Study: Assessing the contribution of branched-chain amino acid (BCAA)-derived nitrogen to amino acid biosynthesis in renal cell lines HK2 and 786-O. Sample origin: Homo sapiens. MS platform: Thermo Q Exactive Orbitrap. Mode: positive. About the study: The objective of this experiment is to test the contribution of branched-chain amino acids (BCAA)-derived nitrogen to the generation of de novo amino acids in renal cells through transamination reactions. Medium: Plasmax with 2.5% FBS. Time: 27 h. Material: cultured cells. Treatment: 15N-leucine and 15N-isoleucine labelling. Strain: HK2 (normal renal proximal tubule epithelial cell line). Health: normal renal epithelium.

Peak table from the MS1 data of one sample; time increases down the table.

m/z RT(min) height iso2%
254.993 4.93 9.4e4 -
138.055 4.96 9.8e5 -
205.086 4.96 2.1e5 -
222.096 4.96 1.6e5 -
158.083 4.96 1.1e5 -
244.078 4.98 1.1e6 -
204.086 4.98 4.2e5 -
556.440 4.98 1.2e5 -
172.133 4.98 1.1e5 -
151.111 4.98 1.1e5 -
141.113 5.00 1.2e6 -
194.048 5.00 2.5e5 -
147.983 5.00 2.2e5 -
186.076 5.00 2.0e5 -
188.077 5.00 1.4e5 -
205.109 5.00 1.2e5 -
136.075 5.02 9.2e5 -
213.123 5.02 5.2e5 -
130.065 5.02 3.3e5 -
315.157 5.02 2.4e5 -
207.104 5.02 2.0e5 -
212.084 5.02 1.8e5 -
146.060 5.04 7.6e5 -
249.060 5.04 6.9e5 -
289.052 5.04 3.1e5 -
205.107 5.04 2.9e5 -
188.079 5.04 1.9e5 -
322.153 5.04 1.1e5 -
188.061 5.06 1.8e5 -
246.094 5.06 1.4e5 -
409.186 5.06 1.2e5 -
443.228 5.06 1.0e5 -
227.078 5.08 9.8e5 -
132.080 5.08 5.3e5 -
416.183 5.08 3.0e5 -
243.052 5.08 2.5e5 -
246.123 5.08 2.2e5 -
445.163 5.08 2.1e5 -
355.024 5.08 1.9e5 -
460.147 5.08 1.2e5 -
155.106 5.08 9.9e4 -
177.069 5.08 9.8e4 -
88.075 5.10 6.2e5 -
144.080 5.10 4.4e5 -
275.103 5.10 1.9e5 -
170.059 5.10 1.9e5 -
475.131 5.10 1.7e5 -
128.107 5.10 1.5e5 -
237.169 5.10 1.1e5 -
143.072 5.10 1.1e5 -
118.065 5.12 4.2e5 -
206.094 5.12 2.7e5 -
236.072 5.12 2.4e5 -
158.083 5.12 1.2e5 -
139.050 5.12 1.1e5 -
122.081 5.12 1.1e5 -
145.979 5.12 1.0e5 -
194.117 5.15 3.7e5 -
245.149 5.15 9.5e4 -
430.070 5.17 9.7e4 -
270.180 5.17 9.6e4 -
439.381 5.17 9.3e4 -
332.998 5.19 3.1e5 -
180.101 5.19 1.1e5 -
187.999 5.19 1.1e5 -
173.080 5.19 1.0e5 -
139.049 5.19 9.8e4 -
100.112 5.21 9.5e5 -
159.065 5.21 9.3e4 -
170.117 5.23 1.6e5 -
183.101 5.25 9.4e4 -
88.075 5.27 7.1e5 -
309.202 5.27 2.7e5 -
333.188 5.27 1.1e5 -
88.050 5.27 9.5e4 -
119.083 5.29 5.7e5 -
127.050 5.31 1.9e5 -
118.088 5.31 1.7e5 -
109.101 5.31 1.1e5 -
180.044 5.34 1.8e5 -
142.152 5.34 1.1e5 -
112.050 5.36 2.6e5 -
274.909 5.36 1.2e5 -
250.987 5.36 1.1e5 -
111.116 5.38 1.3e6 -
136.075 5.38 9.8e5 -
98.984 5.38 6.8e5 -
172.096 5.38 2.7e5 -
129.102 5.38 2.1e5 -
266.074 5.38 1.9e5 -
262.143 5.38 1.7e5 -
247.166 5.38 1.3e5 -
129.127 5.38 1.2e5 -
139.086 5.38 1.1e5 -
300.200 5.38 1.0e5 -
190.049 5.40 1.7e5 -
199.180 5.40 9.9e4 -
316.187 5.40 9.5e4 -
128.953 5.42 1.2e6 -
217.068 5.42 2.0e5 -
